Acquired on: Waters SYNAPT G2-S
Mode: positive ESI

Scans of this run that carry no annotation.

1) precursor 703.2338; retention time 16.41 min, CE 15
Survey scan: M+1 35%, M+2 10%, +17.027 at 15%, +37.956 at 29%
strong (>30%): 149.0232 193.0493 237.0746 577.1286 703.2325
medium (5-30%): 121.0290 150.0256 257.1176 301.1412 341.0646 342.0694 385.0907 429.1144 577.1431 578.1337
weak (<5%): 109.1030 139.0390 194.0505

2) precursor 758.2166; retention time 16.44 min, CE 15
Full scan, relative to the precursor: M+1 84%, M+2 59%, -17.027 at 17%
strong (>30%): 147.0660 281.0500 341.0167
medium (5-30%): 149.0235 149.0451 193.0495 207.0318 221.0838 222.0851 266.9982 282.0509 283.0497 301.1426 326.9656 342.0177 343.0169 355.0692 356.0683 415.0341 429.0863 430.0867 467.1678 503.1047 741.2858 742.2894 758.2147
weak (<5%): 324.9857 341.0653 416.0327 423.1409 504.1067 723.2673

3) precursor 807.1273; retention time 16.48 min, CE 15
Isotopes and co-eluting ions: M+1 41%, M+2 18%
strong (>30%): 807.1277
medium (5-30%): 184.0748 193.0506
weak (<5%): 125.0032 149.0227 179.0851 195.0521 237.0696 238.0763 282.1054 294.1047 341.0623 385.0937 509.4516 536.4708 537.4717 537.4885 537.5034 549.4802 551.5018 558.5327 577.1274 578.1459 615.5765 622.1644 648.0471 663.6103 720.3422 725.2130 729.8002 743.5749 764.0378 771.1747 791.2819 791.3029 805.5948

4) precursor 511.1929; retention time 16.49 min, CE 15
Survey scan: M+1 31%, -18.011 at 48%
strong (>30%): 149.0235 193.0492 511.1936
medium (5-30%): 109.1022 121.0284 150.0265 301.1429 341.0670 385.0814 385.0900 386.0941
weak (<5%): 194.0506 313.0676 422.4680

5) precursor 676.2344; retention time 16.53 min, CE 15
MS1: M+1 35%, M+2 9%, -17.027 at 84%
strong (>30%): 149.0233 193.0493 301.1418 341.0638 385.0892 659.2086 660.2120
medium (5-30%): 109.1008 121.0285 150.0274 194.0523 257.1152 342.0661 386.0940 493.1834 533.1040 534.1073 641.1957 661.2143
weak (<5%): 109.1039 239.1067 302.1472

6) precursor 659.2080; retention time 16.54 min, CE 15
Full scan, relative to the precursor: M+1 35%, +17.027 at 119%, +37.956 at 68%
strong (>30%): 149.0235 193.0491 659.2084
medium (5-30%): 109.1014 121.0286 150.0255 194.0532 257.1152 301.1424 341.0636 385.0902 533.1058

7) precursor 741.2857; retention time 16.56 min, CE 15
strong (>30%): 149.0235 193.0497 741.2885
medium (5-30%): 109.1014 150.0258 194.0536 237.0804 257.1156 297.0424 301.1430 302.1480 341.0597 341.0677 423.1442 449.1513 467.1603 467.1718 468.1679
weak (<5%): 121.0258 511.1926

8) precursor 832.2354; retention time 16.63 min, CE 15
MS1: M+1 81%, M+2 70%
strong (>30%): 221.0841 266.9979 281.0500 355.0687 356.0686
medium (5-30%): 147.0661 149.0230 149.0450 193.0493 207.0320 222.0848 282.0498 299.0591 326.9648 341.0161 342.0164 343.0130 357.0666 400.9826 415.0344 416.0365 429.0836 814.2007 815.2054 832.2355
weak (<5%): 267.9964 283.0450 430.0864 503.1036

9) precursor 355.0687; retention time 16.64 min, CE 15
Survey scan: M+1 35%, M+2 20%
strong (>30%): 250.9686 266.9974
medium (5-30%): 178.9649 222.9351 251.9645 252.9589 252.9683 267.9934 267.9991 268.9943 285.0075 324.9805 324.9897 325.9853 326.9751
weak (<5%): 163.0399 268.9737 269.0027 326.9609 341.0142

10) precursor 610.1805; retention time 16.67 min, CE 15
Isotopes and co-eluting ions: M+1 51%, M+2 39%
strong (>30%): 221.0839 266.9983 281.0502 355.0685
medium (5-30%): 147.0661 149.0450 207.0318 222.0843 250.9659 265.0190 267.9988 268.9964 282.0510 283.0482 326.9651 356.0689 357.0663 400.9835 401.9831
weak (<5%): 223.0833 285.0098 610.1802

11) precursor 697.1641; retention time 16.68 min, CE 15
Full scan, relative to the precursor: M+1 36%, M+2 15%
strong (>30%): 697.1636
medium (5-30%): 149.0210 149.0258 193.0522 237.0736 281.0994 311.2947 341.0716 385.0875 385.0930 425.3280 429.0997 429.1151 473.1487 577.1202 621.1503
weak (<5%): 100.0753 175.0386 191.1716 207.0353 216.0636 298.0398 301.1454 305.1693 341.3099 342.0194 356.0673 387.1010 426.3245 428.0490 467.1612 502.6550 539.3802 577.1426 614.4308 621.1711

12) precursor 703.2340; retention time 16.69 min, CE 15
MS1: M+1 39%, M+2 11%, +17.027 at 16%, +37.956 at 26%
strong (>30%): 149.0236 193.0494 577.1314 703.2347
medium (5-30%): 109.1014 121.0288 150.0284 194.0526 237.0760 257.1158 301.1413 341.0594 341.0666 385.0922 386.0891 577.1176 578.1335
weak (<5%): 342.0645 429.1218

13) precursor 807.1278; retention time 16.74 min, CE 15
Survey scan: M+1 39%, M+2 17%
strong (>30%): 807.1269
medium (5-30%): 149.0245
weak (<5%): 105.0320 109.0994 121.0286 124.9969 125.0991 184.0719 193.0486 193.0546 234.1338 237.0736 256.2593 311.2905 319.1548 325.1288 337.0755 341.0672 369.0994 385.0881 433.1750 469.8784 493.1841 511.1886 535.4689 536.4732 537.4776 551.4930 551.5045 563.5071 578.1433 601.7153 670.7977 718.7997 748.2554 791.2914

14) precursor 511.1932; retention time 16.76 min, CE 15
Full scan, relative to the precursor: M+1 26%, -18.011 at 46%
strong (>30%): 149.0236 193.0496 511.1941
medium (5-30%): 109.1012 121.0270 121.0307 194.0527 301.1407 341.0649 342.0665 385.0876 385.0949
weak (<5%): 150.0263 257.1171

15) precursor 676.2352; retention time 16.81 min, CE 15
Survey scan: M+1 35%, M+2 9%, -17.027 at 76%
strong (>30%): 149.0235 193.0492 341.0641 385.0901 659.2080
medium (5-30%): 109.1018 121.0284 150.0269 194.0539 257.1166 301.1425 302.1436 342.0684 386.0920 493.1826 533.1065 641.1984 660.1999 660.2133 661.2194

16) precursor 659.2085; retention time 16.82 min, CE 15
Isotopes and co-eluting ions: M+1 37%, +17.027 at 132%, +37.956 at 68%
strong (>30%): 149.0234 193.0495 659.2099
medium (5-30%): 109.1021 121.0289 150.0288 194.0533 301.1437 341.0645 342.0673 385.0899
weak (<5%): 533.0984

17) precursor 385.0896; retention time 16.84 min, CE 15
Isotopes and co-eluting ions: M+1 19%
strong (>30%): 149.0234 193.0490 385.0887
medium (5-30%): 121.0291 150.0256 150.0296 194.0532 341.0637
weak (<5%): 342.0692

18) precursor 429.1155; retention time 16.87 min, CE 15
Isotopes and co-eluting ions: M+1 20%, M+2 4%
strong (>30%): 149.0234 193.0493 237.0751 341.0642 385.0901 429.1152
medium (5-30%): 121.0285 150.0263 194.0517 313.0699 342.0661 386.0929

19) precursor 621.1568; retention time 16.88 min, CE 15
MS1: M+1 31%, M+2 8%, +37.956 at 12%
strong (>30%): 149.0236 193.0494 577.1310 621.1570
medium (5-30%): 121.0288 150.0268 194.0522 237.0755 325.0707 341.0597 341.0678 385.0890 429.1168 578.1346

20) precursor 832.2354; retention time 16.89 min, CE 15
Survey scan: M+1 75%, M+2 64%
strong (>30%): 221.0839 266.9984 281.0493 355.0682 356.0688
medium (5-30%): 147.0656 149.0238 193.0495 207.0315 222.0848 282.0504 283.0467 326.9645 341.0163 342.0167 357.0671 400.9822 415.0341 429.0865 832.2272
weak (<5%): 223.0807 267.9998 503.1020 832.2448

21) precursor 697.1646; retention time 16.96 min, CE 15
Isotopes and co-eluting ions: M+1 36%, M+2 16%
strong (>30%): 311.2939 697.1586
medium (5-30%): 107.0852 149.0229 150.0249 164.1492 184.0812 193.0493 194.0570 202.1057 207.0682 237.0763 241.1783 341.0678 357.7638 365.3262 385.0857 425.3258 431.0800 551.3994 577.1324
weak (<5%): 105.0686 147.0685 212.1154 266.9987 270.1619 281.0489 298.3142 312.2964 386.0899 408.0478 429.1222 549.2352 608.4670 649.8580 664.6294

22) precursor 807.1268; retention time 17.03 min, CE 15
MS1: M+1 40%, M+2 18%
strong (>30%): 807.1262
medium (5-30%): 149.0222 193.0501
weak (<5%): 105.0341 105.0709 107.0861 149.0614 164.0441 175.0378 184.0730 193.0459 267.2289 269.2270 275.1231 301.1435 313.0619 341.0639 385.0944 429.1219 450.3682 472.1701 486.8304 494.1693 509.4478 535.4710 537.4822 537.4924 551.4983 561.5665 606.3870 636.1772 751.5921 771.3069 791.3029 792.2946 793.6898

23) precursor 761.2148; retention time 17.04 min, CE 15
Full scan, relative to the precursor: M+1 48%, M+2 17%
strong (>30%): 147.0657 221.0843 281.0503 282.0506 283.0464 341.0172 342.0177 343.0123
medium (5-30%): 149.0238 149.0435 149.0617 193.0514 194.0529 207.0319 208.0311 209.0262 222.0852 223.0841 266.9991 284.0496 324.9866 328.9597 328.9680 343.0244 344.0160 355.0699 356.0685 357.0644 415.0356 417.0304 418.0261 430.0881 431.0847 505.1049 506.1065 761.2083

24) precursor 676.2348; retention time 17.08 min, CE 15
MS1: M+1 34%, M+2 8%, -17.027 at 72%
strong (>30%): 149.0233 193.0490 301.1420 341.0629 385.0895 659.2088 660.2117
medium (5-30%): 109.1017 121.0289 150.0269 194.0520 257.1161 342.0675 386.0960 493.1843 533.1052 534.1077 641.1965 661.2111
weak (<5%): 642.1979

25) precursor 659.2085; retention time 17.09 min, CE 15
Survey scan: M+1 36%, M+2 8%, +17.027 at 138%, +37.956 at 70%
strong (>30%): 149.0235 193.0494 659.2081
medium (5-30%): 109.1012 121.0289 150.0263 194.0525 257.1152 301.1418 325.0662 341.0636 385.0901 386.0918 533.1011

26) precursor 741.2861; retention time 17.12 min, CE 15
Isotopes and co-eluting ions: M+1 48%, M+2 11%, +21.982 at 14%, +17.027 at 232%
strong (>30%): 149.0231 193.0496 741.2842
medium (5-30%): 109.1007 121.0262 150.0276 194.0534 237.0738 257.1166 281.0505 301.1433 341.0573 341.0661 342.0649 423.1367 467.1693
weak (<5%): 468.1752 723.2714

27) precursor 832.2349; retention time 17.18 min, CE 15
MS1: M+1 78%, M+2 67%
strong (>30%): 221.0834 266.9978 281.0506 355.0680
medium (5-30%): 147.0654 193.0494 207.0322 222.0845 267.9972 282.0515 283.0489 326.9652 341.0166 342.0167 343.0144 356.0703 357.0686 400.9837 415.0308 415.0395 416.0380 429.0876 832.2376
weak (<5%): 149.0239 149.0453 268.9969 357.0609 503.1069

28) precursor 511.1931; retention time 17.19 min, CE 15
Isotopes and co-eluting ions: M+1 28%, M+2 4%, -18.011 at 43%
strong (>30%): 149.0233 193.0490 511.1935
medium (5-30%): 121.0281 150.0255 194.0542 301.1412 341.0659 385.0916 386.0952 422.4752

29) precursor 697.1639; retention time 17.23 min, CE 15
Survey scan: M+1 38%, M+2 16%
strong (>30%): 697.1640
medium (5-30%): 125.0980 149.0237 193.0478 207.0306 207.0621 237.0713 311.2950 312.3047 443.0995 577.1259 578.1356 621.1652
weak (<5%): 109.1033 139.0404 221.1577 238.0819 281.0976 289.1487 291.2025 292.2975 301.1457 302.1283 355.0712 385.0947 386.0900 399.1068 425.3244 425.3568 426.3299 441.0455 447.5093 528.0042 577.1416 621.1500 634.6071

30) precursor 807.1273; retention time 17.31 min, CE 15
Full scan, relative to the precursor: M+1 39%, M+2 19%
strong (>30%): 807.1274
medium (5-30%): 149.0252
weak (<5%): 109.1004 115.1101 121.0112 121.0311 125.0017 150.0273 184.0753 193.0465 193.0532 237.0721 262.9821 299.2696 339.1530 341.0645 343.0765 399.1024 424.1341 429.1123 473.1467 509.4617 511.1982 537.4816 547.4640 551.5076 552.5096 575.2609 577.1381 578.1402 624.3970 678.1295 685.2271 791.2816 792.2814 797.5715

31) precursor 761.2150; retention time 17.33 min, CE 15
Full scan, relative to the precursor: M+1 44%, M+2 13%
strong (>30%): 281.0504 282.0504 283.0482 341.0169 343.0152
medium (5-30%): 147.0639 147.0676 148.0675 149.0233 149.0469 193.0490 207.0309 208.0316 209.0277 221.0846 222.0835 223.0794 266.9967 267.9993 282.0563 284.0482 326.9623 328.9595 342.0165 343.0068 344.0179 355.0704 356.0651 357.0681 415.0390 416.0345 417.0345 418.0335 432.0863 505.0981 761.2183

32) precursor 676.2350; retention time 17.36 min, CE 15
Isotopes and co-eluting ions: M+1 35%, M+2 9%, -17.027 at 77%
strong (>30%): 149.0236 193.0496 301.1428 341.0650 385.0904 659.2089 660.2117
medium (5-30%): 109.1013 121.0289 150.0276 194.0530 239.1058 257.1161 302.1460 342.0687 386.0941 493.1832 533.1042 534.1088 641.1997 642.2034 661.2191

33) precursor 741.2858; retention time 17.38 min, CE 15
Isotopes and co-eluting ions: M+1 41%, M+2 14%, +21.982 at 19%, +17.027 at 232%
strong (>30%): 149.0232 193.0495 741.2884
medium (5-30%): 109.1019 121.0296 207.0326 237.0716 239.1058 257.1171 301.1416 341.0565 341.0663 423.1438 467.1687 468.1684 575.2606
weak (<5%): 207.0661 325.1201 342.0720 603.5302 615.1877

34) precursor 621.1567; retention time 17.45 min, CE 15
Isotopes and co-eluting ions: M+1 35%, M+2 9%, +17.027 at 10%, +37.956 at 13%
strong (>30%): 149.0233 193.0495 577.1309 621.1573
medium (5-30%): 121.0284 150.0266 194.0524 237.0745 341.0643 385.0903 429.1167 578.1335
weak (<5%): 219.0635 386.0951

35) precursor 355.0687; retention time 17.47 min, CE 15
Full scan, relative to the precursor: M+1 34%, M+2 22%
strong (>30%): 250.9665 266.9979
medium (5-30%): 178.9666 222.9353 251.9679 252.9506 252.9607 252.9690 267.9989 268.9777 268.9832 268.9989 270.9724 285.0109 324.9810 326.9640 341.0164 342.0156 355.0705
weak (<5%): 206.9975 252.9429 267.7885 296.2917 310.2785

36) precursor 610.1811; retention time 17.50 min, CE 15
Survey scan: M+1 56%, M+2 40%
strong (>30%): 221.0838 266.9981 281.0504 355.0685
medium (5-30%): 147.0660 149.0446 207.0315 222.0845 265.0174 267.9987 268.9956 282.0500 283.0480 326.9651 356.0700 357.0648 400.9822 401.9834 415.0346
weak (<5%): 223.0820 250.9697 384.9530

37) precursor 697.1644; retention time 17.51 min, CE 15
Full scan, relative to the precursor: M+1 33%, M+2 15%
strong (>30%): 193.0496 577.1321 697.1597 697.1729
medium (5-30%): 109.1016 149.0243 154.1245 237.0695 237.0752 251.0890 264.2667 279.0873 303.1492 311.2867 311.2956 311.6994 333.1707 341.0152 341.0593 342.0168 385.0987 396.4088 414.2484 425.3208 429.1014 439.3417 483.2318 524.4717 555.1217 578.1388 586.7728 606.8016 678.6678 679.6650 680.1871 681.1932

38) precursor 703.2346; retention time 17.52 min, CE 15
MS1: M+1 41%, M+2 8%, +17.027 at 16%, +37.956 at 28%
strong (>30%): 149.0236 193.0495 577.1281 703.2345
medium (5-30%): 109.1017 121.0289 150.0255 194.0536 237.0750 301.1415 341.0619 341.0712 385.0905 429.1215 578.1355
weak (<5%): 386.0953 493.1777

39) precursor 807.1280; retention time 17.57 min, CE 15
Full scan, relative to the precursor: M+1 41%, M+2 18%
strong (>30%): 807.1258
medium (5-30%): 149.0247
weak (<5%): 147.1171 149.0210 150.0331 184.0740 193.0453 193.0504 194.0499 207.0646 213.0071 240.1209 250.1118 301.1369 313.2725 341.0637 385.1047 496.4689 509.4446 526.1688 533.1087 534.4521 535.4654 537.4843 551.5025 577.1215 604.2451 665.1781 666.1915 697.9197 738.1802 747.2540 791.2656 791.2856 792.2903 796.0807

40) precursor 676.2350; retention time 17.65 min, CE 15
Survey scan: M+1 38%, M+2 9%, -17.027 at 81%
strong (>30%): 149.0236 193.0494 301.1418 341.0641 385.0899 659.2083 660.2114
medium (5-30%): 109.1012 121.0289 150.0253 194.0520 257.1159 302.1456 342.0685 386.0951 493.1820 533.1014 533.1107 534.1077 641.1973 642.1980 661.2165
